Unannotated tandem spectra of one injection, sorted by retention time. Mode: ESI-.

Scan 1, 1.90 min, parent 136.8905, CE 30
<peaks>
    [92.049, 4]
    [93.033, 87]
    [93.044, 19]
    [94.028, 7]
    [108.044, 5]
    [136.891, 100]
</peaks>

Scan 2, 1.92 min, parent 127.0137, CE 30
<peaks>
    [82.029, 27]
    [83.049, 100]
    [84.044, 15]
    [99.044, 4]
    [127.014, 28]
</peaks>

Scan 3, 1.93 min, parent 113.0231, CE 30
<peaks>
    [68.994, 100]
</peaks>

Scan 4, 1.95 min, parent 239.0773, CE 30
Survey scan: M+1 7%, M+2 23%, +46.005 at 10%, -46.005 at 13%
<peaks>
    [58.028, 18]
    [120.011, 33]
    [166.098, 16]
    [168.077, 100]
    [199.184, 8]
    [204.184, 7]
</peaks>

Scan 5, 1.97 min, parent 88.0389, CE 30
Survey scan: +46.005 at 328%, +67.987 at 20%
<peaks>
    [59.012, 8]
    [60.991, 11]
    [71.012, 60]
    [72.991, 6]
    [88.039, 100]
</peaks>

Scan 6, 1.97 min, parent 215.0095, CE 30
<peaks>
    [113.023, 2]
    [127.002, 7]
    [129.018, 2]
    [129.102, 2]
    [131.081, 6]
    [166.998, 5]
    [171.946, 2]
    [173.092, 8]
    [173.104, 4]
    [215.010, 100]
</peaks>

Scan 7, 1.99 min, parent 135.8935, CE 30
<peaks>
    [92.024, 100]
    [92.049, 9]
    [93.027, 8]
    [93.033, 36]
    [93.044, 5]
    [99.924, 4]
    [108.044, 10]
    [135.894, 56]
</peaks>

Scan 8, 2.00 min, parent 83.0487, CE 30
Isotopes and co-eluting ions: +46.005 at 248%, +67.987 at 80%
<peaks>
    [57.035, 2]
    [66.957, 3]
    [83.049, 100]
</peaks>

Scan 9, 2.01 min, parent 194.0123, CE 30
<peaks>
    [75.007, 30]
    [106.065, 5]
    [106.979, 5]
    [116.927, 14]
    [124.006, 16]
    [129.018, 25]
    [150.055, 14]
    [176.895, 100]
    [177.040, 7]
    [194.012, 72]
</peaks>

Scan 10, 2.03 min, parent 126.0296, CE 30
<peaks>
    [54.038, 4]
    [55.029, 8]
    [81.033, 21]
    [82.028, 8]
    [82.945, 36]
    [83.049, 89]
    [85.028, 4]
    [97.028, 5]
    [126.029, 100]
</peaks>

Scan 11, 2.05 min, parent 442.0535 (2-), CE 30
<peaks>
    [74.005, 70]
    [78.958, 100]
    [134.046, 32]
    [158.924, 8]
    [389.064, 8]
    [408.013, 15]
    [419.048, 7]
    [426.024, 7]
    [686.144, 4]
    [718.119, 8]
</peaks>

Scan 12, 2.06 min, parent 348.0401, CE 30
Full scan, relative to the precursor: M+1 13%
<peaks>
    [99.924, 49]
    [115.919, 100]
    [116.919, 6]
    [116.927, 48]
    [120.995, 9]
    [128.932, 7]
    [200.002, 60]
    [211.003, 8]
    [215.104, 10]
    [268.030, 23]
</peaks>

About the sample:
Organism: Mus musculus
Acquired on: Thermo Q Exactive Orbitrap
Treatment: sham surgery
Strain: C57BL/6
Material: kidney
Method: negative mode
Time: day 21 after surgery
Title: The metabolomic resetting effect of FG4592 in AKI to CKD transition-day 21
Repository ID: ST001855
